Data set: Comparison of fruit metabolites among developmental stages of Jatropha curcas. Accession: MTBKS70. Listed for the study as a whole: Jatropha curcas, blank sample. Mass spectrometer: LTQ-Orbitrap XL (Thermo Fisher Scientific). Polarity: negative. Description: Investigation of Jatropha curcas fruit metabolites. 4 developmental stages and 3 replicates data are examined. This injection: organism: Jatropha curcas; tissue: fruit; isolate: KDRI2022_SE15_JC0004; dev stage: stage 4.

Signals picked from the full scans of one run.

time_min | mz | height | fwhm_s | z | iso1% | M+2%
22.23 | 1027.088 | 1.0e5 | 16 | 1 | 46 | -
22.23 | 963.071 | 9.3e4 | 15 | - | - | -
22.26 | 981.082 | 5.6e5 | 16 | 1 | 41 | 16
22.26 | 863.180 | 1.1e5 | 17 | - | - | -
22.26 | 1120.081 | 1.1e5 | 22 | - | - | -
22.26 | 475.029 | 8.4e4 | 12 | - | - | -
22.29 | 671.254 | 1.5e5 | 10 | 1 | 44 | -
22.32 | 433.170 | 1.1e5 | 9 | - | - | -
22.35 | 543.040 | 2.5e5 | 25 | 2 | 63 | -
22.38 | 453.196 | 4.1e5 | 9 | 1 | 25 | -
22.38 | 508.192 | 2.7e5 | 7 | 1 | 20 | -
22.38 | 527.211 | 2.0e5 | 9 | - | - | -
22.38 | 657.344 | 1.6e5 | 9 | - | - | -
22.38 | 319.082 | 1.3e5 | 11 | - | - | -
22.38 | 130.992 | 1.2e5 | 77 | - | - | -
22.38 | 552.045 | 1.2e5 | 19 | - | - | -
22.38 | 271.067 | 1.0e5 | 54 | - | - | -
22.38 | 199.060 | 8.7e4 | 24 | - | - | -
22.41 | 667.280 | 3.5e5 | 11 | 1 | 35 | -
22.41 | 407.155 | 1.2e5 | 9 | - | - | -
22.41 | 703.185 | 7.9e4 | 7 | - | - | -
22.41 | 490.038 | 7.8e4 | 36 | - | - | -
22.41 | 473.165 | 7.6e4 | 11 | - | - | -
22.47 | 206.082 | 6.9e5 | 9 | 1 | 9 | -
22.47 | 250.071 | 3.6e5 | 9 | - | - | -
22.47 | 599.180 | 1.3e5 | 7 | - | - | -
22.47 | 321.097 | 1.1e5 | 7 | - | - | -
22.47 | 972.059 | 1.0e5 | 19 | - | - | -
22.47 | 447.222 | 9.5e4 | 11 | - | - | -
22.50 | 493.097 | 5.9e5 | 9 | 1 | 21 | -
22.50 | 335.040 | 5.7e5 | 11 | 1 | 17 | -
22.50 | 413.144 | 2.9e5 | 9 | - | - | -
22.50 | 1015.124 | 2.6e5 | 14 | 1 | 59 | 22
22.50 | 796.201 | 1.8e5 | 7 | - | - | -
22.50 | 483.069 | 1.5e5 | 11 | - | - | -
22.50 | 584.053 | 1.1e5 | 16 | 1 | 37 | -
22.50 | 493.228 | 9.4e4 | 14 | - | - | -
22.50 | 510.087 | 8.7e4 | 9 | - | - | -
22.53 | 451.181 | 1.6e5 | 16 | - | - | -
22.53 | 463.087 | 1.5e5 | 11 | - | - | -
22.53 | 1169.114 | 1.1e5 | 25 | - | - | -
22.53 | 1137.087 | 8.3e4 | 16 | - | - | -
22.53 | 429.175 | 7.8e4 | 11 | - | - | -
22.56 | 435.128 | 1.6e5 | 7 | - | - | -
22.56 | 734.258 | 1.5e5 | 9 | - | - | -
22.56 | 421.126 | 1.2e5 | 11 | - | - | -
22.56 | 349.019 | 1.1e5 | 9 | - | - | -
22.56 | 384.108 | 1.0e5 | 14 | - | - | -
22.56 | 605.118 | 9.4e4 | 9 | - | - | -
22.56 | 225.057 | 8.1e4 | 20 | - | - | -
22.56 | 1179.099 | 7.8e4 | 16 | - | - | -
22.56 | 972.560 | 7.6e4 | 23 | 2 | 94 | -
22.59 | 673.175 | 9.6e4 | 9 | - | - | -
22.59 | 288.998 | 8.8e4 | 20 | - | - | -
22.59 | 568.040 | 7.6e4 | 28 | 2 | 69 | -
22.62 | 1141.119 | 6.0e5 | 9 | 1 | 57 | 19
22.62 | 623.160 | 5.0e5 | 9 | 1 | 38 | -
22.62 | 483.048 | 1.5e5 | 11 | 2 | 40 | -
22.62 | 438.964 | 1.4e5 | 11 | - | - | -
22.62 | 588.044 | 9.8e4 | 7 | - | - | -
22.62 | 415.102 | 8.0e4 | 7 | - | - | -
22.62 | 926.263 | 8.0e4 | 7 | - | - | -
22.68 | 844.084 | 8.6e4 | 9 | 2 | 76 | -
22.70 | 603.097 | 3.5e5 | 9 | 1 | 26 | -
22.70 | 477.058 | 3.3e5 | 9 | 1 | 22 | 36
22.70 | 441.197 | 3.2e5 | 7 | - | - | -
22.70 | 790.190 | 2.3e5 | 9 | 1 | 48 | -
22.70 | 661.050 | 1.3e5 | 7 | - | - | -
22.70 | 715.259 | 1.2e5 | 9 | - | - | -
22.70 | 507.018 | 1.0e5 | 16 | 2 | 54 | -
22.70 | 811.213 | 8.8e4 | 7 | - | - | -
22.70 | 665.243 | 8.5e4 | 7 | - | - | -
22.70 | 961.055 | 8.3e4 | 12 | 1 | 62 | -
22.70 | 663.047 | 7.9e4 | 7 | - | - | -
22.73 | 480.024 | 3.3e5 | 11 | 2 | 46 | -
22.73 | 979.569 | 2.7e5 | 7 | - | - | -
22.73 | 575.118 | 1.4e5 | 11 | - | - | -
22.73 | 504.077 | 1.2e5 | 9 | - | - | -
22.77 | 728.253 | 1.6e5 | 9 | 1 | 42 | -
22.77 | 379.175 | 9.2e4 | 9 | - | - | -
22.77 | 789.084 | 7.9e4 | 18 | 2 | 61 | -
22.79 | 1365.597 | 3.7e5 | 9 | 1 | 72 | -
22.79 | 705.298 | 2.2e5 | 9 | 2 | 81 | -
22.79 | 507.058 | 1.3e5 | 18 | 2 | 68 | -
22.79 | 840.190 | 1.0e5 | 7 | - | - | -
22.79 | 682.294 | 1.0e5 | 12 | - | - | -
22.82 | 740.108 | 2.2e5 | 9 | 1 | 48 | -
22.82 | 173.082 | 1.0e5 | 9 | - | - | -
22.85 | 567.170 | 5.7e5 | 9 | 1 | 28 | -
22.85 | 379.030 | 4.2e5 | 11 | 1 | 16 | -
22.85 | 461.107 | 2.1e5 | 9 | - | - | -
22.85 | 852.356 | 7.7e4 | 7 | - | - | -
22.88 | 549.253 | 5.7e5 | 9 | 1 | 21 | -
22.88 | 498.053 | 8.6e4 | 23 | - | - | -
22.91 | 969.322 | 7.6e4 | 7 | 1 | 68 | -
22.91 | 365.087 | 7.4e4 | 5 | - | - | -
22.94 | 393.009 | 2.4e5 | 11 | - | - | -
22.94 | 1091.118 | 1.5e5 | 12 | 1 | 47 | 19
22.97 | 728.254 | 1.4e5 | 9 | - | - | -
22.97 | 552.045 | 1.4e5 | 19 | 2 | 75 | -
